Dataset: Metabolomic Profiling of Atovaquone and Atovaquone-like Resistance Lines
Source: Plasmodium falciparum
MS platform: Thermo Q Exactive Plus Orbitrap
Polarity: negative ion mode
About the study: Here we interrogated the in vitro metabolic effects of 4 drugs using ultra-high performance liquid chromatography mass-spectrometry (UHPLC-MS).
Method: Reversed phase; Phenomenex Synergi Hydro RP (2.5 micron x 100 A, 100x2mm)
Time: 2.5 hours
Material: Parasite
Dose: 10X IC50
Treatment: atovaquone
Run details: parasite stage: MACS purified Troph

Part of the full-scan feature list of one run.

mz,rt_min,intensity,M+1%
362.051,10.54,6.7e6,11
347.040,10.56,7.7e6,12
117.056,10.69,1.6e6,6
171.066,10.71,7.7e5,9
317.058,10.74,1.5e7,9
261.038,10.74,6.3e6,7
483.185,10.74,5.1e6,20
116.929,10.74,2.7e6,-
158.025,10.74,2.3e6,2
259.023,10.74,2.2e6,7
339.040,10.74,1.5e6,8
248.033,10.74,1.4e6,11
540.206,10.74,7.1e5,22
115.921,10.75,1.8e6,-
130.944,10.75,1.7e6,-
160.936,10.76,9.0e5,-
217.003,10.79,1.4e7,7
234.976,10.79,2.0e6,8
299.006,10.79,1.7e6,9
202.988,10.79,1.4e6,-
372.171,10.80,8.1e5,-
117.019,10.93,1.9e7,5
199.023,10.93,1.0e6,6
346.056,11.08,1.3e7,11
214.182,11.10,1.2e7,13
372.142,11.11,1.6e6,16
296.185,11.16,1.1e6,16
245.034,11.47,1.5e6,-
233.103,11.47,8.7e5,12
488.237,11.56,1.6e6,21
121.030,11.61,2.0e6,7
169.048,11.78,4.5e6,7
197.080,11.78,8.5e5,9
261.073,11.81,8.8e5,10
218.140,11.86,5.6e6,11
246.171,11.86,1.3e6,14
158.119,11.86,9.0e5,9
172.098,11.86,8.6e5,9
346.126,11.86,8.2e5,14
247.057,11.87,8.3e5,8
332.147,11.88,1.3e6,16
275.089,11.92,1.2e6,12
177.040,11.95,2.6e6,6
175.012,11.95,7.8e5,-
352.077,11.96,7.3e5,-
351.080,11.97,5.1e7,11
176.039,11.97,1.5e7,1
158.009,11.97,2.7e6,6
133.033,11.97,2.3e6,-
157.025,11.97,9.6e5,8
175.036,12.00,2.7e8,-
132.030,12.00,5.6e7,0
114.020,12.00,1.2e6,6
274.961,12.01,3.1e6,-
133.014,12.04,1.2e6,-
373.061,12.07,4.0e6,11
257.039,12.08,2.4e6,7
273.004,12.12,7.9e5,9
261.073,12.13,7.1e5,10
158.119,12.17,7.8e5,-
247.057,12.21,3.9e6,9
138.056,12.22,4.9e6,10
182.046,12.22,1.0e6,8
275.022,12.27,2.2e6,10
115.004,12.29,1.3e7,5
289.018,12.29,1.2e6,9
133.014,12.30,9.1e7,4
215.017,12.30,1.8e6,7
147.030,12.35,1.4e6,6
145.051,12.37,1.4e6,7
172.098,12.38,1.0e6,-
200.166,12.38,1.0e6,11
187.061,12.44,1.0e6,9
169.048,12.47,2.9e6,-
528.268,12.51,3.1e6,25
141.017,12.55,9.4e6,4
233.103,12.58,1.0e6,12
261.073,12.67,1.5e7,10
275.089,12.67,2.8e6,12
231.062,12.70,2.5e6,9
188.056,12.70,2.3e6,8
245.078,12.70,2.1e6,10
117.056,12.71,1.0e6,6
214.181,12.75,8.8e6,13
217.003,12.75,3.4e6,7
245.034,12.75,9.0e5,-
145.087,12.76,4.8e6,8
258.207,12.76,9.3e5,18
112.986,12.80,1.2e6,2
145.014,12.81,1.0e7,6
232.046,12.84,1.1e6,9
614.143,12.84,7.7e5,15
611.145,12.85,4.3e7,26
917.221,12.85,8.4e5,74
218.067,12.87,1.2e6,10
305.069,12.87,1.3e7,23
613.141,12.87,3.1e6,-
306.067,12.87,9.9e5,22
613.151,12.87,8.9e5,-
633.127,12.88,1.3e6,24
259.130,12.91,3.4e6,11
129.019,12.93,1.5e6,5
554.124,12.93,1.3e6,19
145.051,12.97,1.0e6,6
338.067,12.98,2.3e6,12
354.062,13.02,1.9e6,10
191.093,13.05,3.3e6,9
228.197,13.07,2.8e6,14
161.082,13.07,1.1e6,8
190.054,13.08,1.2e6,6
245.034,13.08,8.2e5,-
169.048,13.09,2.8e6,-
265.083,13.10,7.7e5,13
382.101,13.15,9.2e5,13
143.071,13.19,9.4e5,-
402.011,13.22,1.0e6,11
115.004,13.28,2.4e6,4
246.062,13.32,5.8e6,10
275.017,13.32,5.5e6,7
230.176,13.33,1.1e6,13
131.071,13.37,1.3e6,6
191.020,13.37,1.2e6,7
604.070,13.38,1.9e6,17
587.030,13.38,7.4e5,15
399.010,13.40,1.1e6,9
565.048,13.41,1.6e7,17
274.981,13.42,7.8e5,6
184.986,13.43,1.4e7,4
370.979,13.43,2.5e6,6
297.134,13.43,1.9e6,17
338.989,13.44,9.6e6,7
369.000,13.44,1.6e6,8
357.156,13.44,1.2e6,20
606.075,13.45,7.5e6,19
437.168,13.45,8.0e5,21
290.968,13.48,8.2e5,6
742.069,13.51,1.1e7,25
232.046,13.51,4.2e6,9
201.077,13.55,9.5e5,9
320.978,13.56,8.5e5,6
168.991,13.57,1.1e6,4
115.040,13.58,1.5e6,6
663.087,13.58,1.0e6,21
298.070,13.59,1.1e7,10
442.017,13.61,3.6e6,10
402.995,13.61,2.4e6,10
246.062,13.62,1.9e7,10
396.037,13.64,1.4e6,10
344.029,13.65,1.4e6,10
194.927,13.68,8.0e6,0
216.909,13.68,1.0e6,-
173.082,13.70,5.7e6,8
264.942,13.70,3.4e6,3
166.975,13.70,3.1e6,4
154.966,13.74,1.1e6,-
111.082,13.74,1.1e6,8
214.181,13.76,1.1e7,12
171.066,13.76,7.8e5,10
155.071,13.77,6.8e6,9
304.079,13.77,1.2e6,11
158.119,13.81,8.2e5,-
175.097,13.82,7.7e6,9
161.082,13.83,1.2e6,9
227.090,13.86,1.0e6,9
276.988,13.89,1.3e7,6
704.018,13.89,9.7e5,18
853.052,13.90,2.0e6,23
426.022,13.91,3.8e7,11
145.087,13.91,3.1e7,8
448.004,13.91,1.0e6,9
303.083,13.93,1.5e6,12
143.035,13.94,8.9e6,7
422.088,14.00,2.3e6,14
305.045,14.05,3.9e6,11
410.028,14.12,9.4e5,11
286.239,14.14,7.1e6,17
111.082,14.21,1.2e6,9
127.077,14.21,1.1e6,-
341.039,14.23,7.4e5,9
172.098,14.25,9.4e5,9
169.048,14.26,1.7e6,7
306.048,14.32,7.1e5,-
171.066,14.35,7.9e5,9
121.030,14.37,2.2e6,8
357.156,14.38,2.1e7,19
297.134,14.38,1.1e7,17
305.045,14.38,8.8e6,11
333.111,14.38,2.5e6,16
343.140,14.38,1.4e6,19
385.187,14.38,8.6e5,21
320.062,14.41,8.5e6,12
208.134,14.41,1.7e6,12
302.052,14.41,1.0e6,11
342.044,14.41,7.5e5,12
129.056,14.42,7.8e5,6
159.103,14.49,1.7e8,9
319.213,14.50,1.2e7,18
241.106,14.50,4.4e6,11
341.195,14.50,3.9e6,17
327.199,14.50,1.8e6,18
205.105,14.50,1.4e6,-
203.110,14.50,1.3e6,-
157.087,14.52,6.6e6,7
161.106,14.52,8.7e5,-
457.245,14.53,7.4e6,25
165.019,14.54,4.6e6,9
155.072,14.56,4.4e6,9
286.239,14.59,4.4e6,17
305.197,14.62,1.5e6,18
227.090,14.63,1.4e6,11
145.087,14.64,3.8e7,8
187.098,14.64,9.7e5,10
144.067,14.67,2.2e6,6
345.276,14.68,9.6e5,19
388.271,14.68,8.9e5,22
288.182,14.70,3.9e6,16
173.082,14.70,3.7e6,9
610.113,14.74,2.6e6,21
304.553,14.77,1.0e6,6
360.130,14.79,9.0e5,15
357.156,14.80,8.8e7,19
457.245,14.80,3.6e6,23
385.187,14.80,2.4e6,20
443.229,14.80,1.6e6,24
123.618,14.80,7.8e5,-
297.134,14.81,3.0e7,17
333.111,14.81,6.7e6,18
343.140,14.81,4.1e6,17
603.261,14.81,7.1e5,32
175.097,14.82,6.5e6,8
171.066,14.85,1.1e7,10
127.076,14.85,1.4e6,7
159.066,14.89,9.1e5,9
170.082,14.90,1.0e7,8
481.977,14.90,3.3e6,9
156.103,14.90,1.8e6,9
187.098,14.91,1.2e6,10
465.982,14.91,7.8e5,9
579.027,14.93,1.1e6,19
286.934,14.95,3.9e6,4
115.921,14.95,1.0e6,-
116.929,14.95,8.1e5,-
362.920,14.96,8.1e5,-
162.982,14.97,8.5e5,-
264.952,14.98,2.0e8,4
166.975,14.98,4.4e6,3
185.082,14.98,1.5e6,9
530.911,14.99,2.2e7,7
552.893,14.99,1.4e6,9
333.111,15.04,5.8e6,17
130.944,15.05,1.0e6,-
297.134,15.06,2.2e7,16
244.155,15.06,3.9e6,14
345.133,15.08,9.4e5,17
388.945,15.09,1.2e6,6
360.130,15.09,8.9e5,-
402.995,15.10,7.1e5,10
482.962,15.11,1.2e7,10
521.983,15.11,5.3e6,10
400.945,15.11,8.0e5,5
771.948,15.12,2.4e6,13
246.941,15.12,1.8e6,3
154.124,15.12,9.9e5,11
505.988,15.19,1.0e8,12
426.022,15.19,3.0e6,10
252.491,15.19,8.7e5,-
335.099,15.19,7.5e5,13
480.982,15.20,2.4e6,9
527.970,15.20,1.9e6,11
264.137,15.26,1.0e6,14
288.182,15.29,2.6e6,14
174.113,15.29,8.4e5,9
274.166,15.33,9.9e5,15
186.114,15.35,1.2e6,11
198.114,15.35,1.0e6,11
489.994,15.37,2.2e6,10
228.160,15.37,1.1e6,13
187.098,15.41,2.0e6,10
214.181,15.42,2.9e6,13
286.239,15.46,1.4e7,17
272.114,15.51,9.9e5,14
256.228,15.52,9.4e5,15
357.156,15.58,6.5e6,19
333.111,15.58,8.7e5,17
297.134,15.59,6.6e6,17
399.323,15.73,7.9e5,23
388.271,15.79,8.4e5,22
319.213,15.83,4.8e6,19
341.195,15.83,8.1e5,19
286.239,16.03,2.3e6,17
357.313,16.08,1.9e6,22
634.321,16.15,1.3e6,33
318.154,16.28,7.9e5,12
892.407,16.42,7.8e5,43
445.700,16.43,1.1e6,46
286.239,16.55,3.0e6,17
300.254,16.60,2.3e7,19
406.279,16.60,1.1e6,20
459.381,16.61,8.8e5,27
317.244,16.62,2.0e6,18
288.182,16.69,7.7e6,16
529.422,16.69,1.0e6,33
284.223,16.80,1.7e6,16
270.244,16.81,4.4e6,18
272.187,16.88,1.2e6,15
359.292,16.91,8.0e5,21
294.132,16.97,8.8e5,14
425.266,16.97,7.7e5,23
318.154,16.99,8.5e5,12
353.049,17.01,6.8e6,21
399.323,17.05,2.1e6,24
254.140,17.15,3.3e6,14
353.281,17.15,1.6e6,21
275.026,17.17,2.7e7,11
551.060,17.17,1.2e6,22
274.203,17.22,1.7e6,13
270.244,17.24,3.3e6,17
401.339,17.30,1.1e6,24
469.292,17.35,3.0e6,26
436.319,17.35,1.6e6,24
441.334,17.35,9.9e5,25
253.156,17.36,1.5e6,15
566.454,17.38,8.6e5,33
385.271,17.38,8.5e5,22
288.162,17.38,7.0e5,16
453.297,17.39,4.7e7,27
475.279,17.39,8.7e6,28
300.254,17.39,5.9e6,19
308.148,17.39,3.0e6,15
527.406,17.39,7.8e5,31
455.312,17.40,1.3e6,-
332.170,17.45,2.2e6,-
331.173,17.45,1.1e6,9
340.213,17.52,1.1e6,19
509.360,17.61,7.2e5,29
282.208,17.62,2.4e6,17
342.229,17.62,1.0e6,20
401.339,17.69,1.4e6,25
343.260,17.69,1.3e6,19
406.279,17.69,1.1e6,18
300.254,17.70,1.7e7,18
298.203,17.70,1.7e6,17
353.281,17.72,9.2e5,21
289.213,17.74,7.8e5,15
390.284,17.75,1.1e6,16
345.281,17.75,1.0e6,-
266.176,17.75,8.2e5,17
284.259,17.76,4.0e7,19
346.277,17.76,4.3e6,18
569.526,17.76,1.2e6,35
366.263,17.76,1.2e6,21
513.427,17.83,1.8e6,32
428.313,17.83,9.9e5,22
288.181,17.85,6.8e6,16
340.213,17.86,2.3e6,19
455.312,17.88,2.5e6,28
469.328,17.89,1.7e6,25
507.344,17.89,9.3e5,28
450.298,17.89,8.9e5,26
308.148,17.91,2.0e6,14
475.279,17.92,8.4e6,26
724.414,17.92,7.6e5,39
453.297,17.93,5.7e7,28
468.308,17.95,7.4e5,27
258.171,17.96,2.0e6,14
443.314,17.96,1.2e6,24
258.135,17.99,1.0e6,14
284.259,18.00,1.2e7,19
332.170,18.01,1.9e6,12
346.277,18.01,1.0e6,20
331.173,18.01,9.6e5,9
264.197,18.03,8.4e5,19
441.334,18.07,1.1e6,28
274.203,18.08,1.9e6,14
302.197,18.08,7.9e5,15
467.313,18.09,1.4e6,26
300.254,18.11,1.6e6,19
270.171,18.12,2.4e6,15
451.319,18.13,7.8e5,26
282.171,18.18,1.3e6,16
437.303,18.20,1.7e6,26
311.198,18.22,3.3e6,17
475.279,18.22,8.5e5,26
453.298,18.23,3.3e6,27
268.192,18.26,9.2e5,16
298.202,18.27,8.0e6,17
470.324,18.27,8.5e5,25
268.156,18.30,1.2e6,15
258.171,18.30,1.1e6,15
367.297,18.33,8.9e5,-
343.261,18.37,8.0e5,20
256.156,18.38,9.2e5,14
280.192,18.44,1.4e6,17
312.218,18.44,1.4e6,18
342.302,18.51,1.3e6,22
399.323,18.53,1.9e6,23
413.302,18.53,9.7e5,23
264.197,18.53,7.2e5,-
467.313,18.54,7.4e5,24
481.329,18.56,9.1e5,28
